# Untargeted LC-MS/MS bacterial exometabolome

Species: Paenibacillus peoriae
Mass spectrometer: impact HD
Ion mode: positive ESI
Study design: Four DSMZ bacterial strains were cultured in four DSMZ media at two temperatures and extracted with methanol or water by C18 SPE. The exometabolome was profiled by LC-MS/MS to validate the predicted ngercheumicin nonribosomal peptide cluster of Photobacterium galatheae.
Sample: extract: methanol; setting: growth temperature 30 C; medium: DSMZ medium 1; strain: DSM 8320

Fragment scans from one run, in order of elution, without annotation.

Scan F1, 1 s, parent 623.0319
strong (>30%): 623.032 540.002 477.984
medium (5-30%): 558.013 541.006 475.987 455.980 415.965 413.968 393.962 351.946 331.939 289.925
weak (<5%): 478.985 457.975 353.944

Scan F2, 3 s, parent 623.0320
strong (>30%): 623.031 540.003 477.983
medium (5-30%): 558.013 541.006 475.988 457.978 455.980 415.964 413.967 393.961 351.947 331.940
weak (<5%): 289.924

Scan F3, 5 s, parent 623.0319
strong (>30%): 623.033 540.003 477.984
medium (5-30%): 558.013 541.006 475.988 457.978 455.981 415.964 413.969 393.960 351.948 331.939
weak (<5%): 478.980 395.956 291.920 289.926

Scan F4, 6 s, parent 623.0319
strong (>30%): 623.032 558.014 540.003 477.983
medium (5-30%): 541.005 475.989 457.977 455.982 415.964 413.969 393.960 351.946 331.939
weak (<5%): 559.015 353.944 289.924

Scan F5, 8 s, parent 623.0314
strong (>30%): 623.032 540.003
medium (5-30%): 558.014 541.004 477.983 475.987 455.980 415.963 413.968 393.961 331.939
weak (<5%): 457.977 353.943 351.948 289.925

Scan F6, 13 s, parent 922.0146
strong (>30%): 922.018 268.980 235.036 219.059 191.049
medium (5-30%): 583.274 555.261 515.001 508.982 498.195 497.171 469.168 441.160 433.002 431.060 415.171 387.160 383.081 371.047 369.061 355.073 344.973 306.083 301.071 284.956 236.037 207.027 186.968

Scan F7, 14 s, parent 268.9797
strong (>30%): 211.083
medium (5-30%): 212.086 210.099 183.084 165.071 141.031 110.030
weak (<5%): 253.109 236.081 184.087 182.100 170.039 166.074 164.087 156.044 153.033 142.033 123.017 120.041 98.016 86.013

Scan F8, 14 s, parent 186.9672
strong (>30%): 169.066 114.001 84.992 84.033 70.014
medium (5-30%): 185.064 170.072 158.062 152.036 147.078 141.067 138.990 137.993 136.993 130.048 129.066 123.056 119.980 116.029 112.995 112.034 109.033 104.949 101.966 96.035 95.008 86.014 72.030

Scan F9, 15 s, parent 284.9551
strong (>30%): 209.066 181.068 175.089 158.060 116.031 70.014
medium (5-30%): 271.158 268.122 251.094 227.081 226.095 209.102 185.076 156.079 156.045 155.049 139.013 136.039 130.059 129.064 127.049 115.046 112.045 110.030 98.016 86.049 84.033 83.997

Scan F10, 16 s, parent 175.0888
strong (>30%): 130.060 70.014
medium (5-30%): 175.089 116.030 84.033 72.030
weak (<5%): 158.060 157.078 141.033 134.960 131.064 117.032 116.946 112.047 110.029 98.931 98.016 97.031 88.028 71.018 70.997 60.002

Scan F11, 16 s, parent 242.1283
strong (>30%): 225.100 170.038 141.031
medium (5-30%): 242.128 226.103 197.102 185.064 179.089 169.030 155.049 142.035 134.061 112.035 86.013 84.033
weak (<5%): 171.042 167.052 157.065 151.090 140.035 139.051 129.064 114.014 110.029 98.932 98.016 70.014 67.998

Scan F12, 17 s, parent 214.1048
strong (>30%): 155.048 127.048 98.016
medium (5-30%): 214.106 156.051 125.032 112.994 84.993 84.033
weak (<5%): 199.082 197.076 175.089 172.078 169.067 150.936 136.027 132.921 129.065 128.052 114.002 112.046 110.028 109.034 99.018 83.996 83.012 82.018 70.014
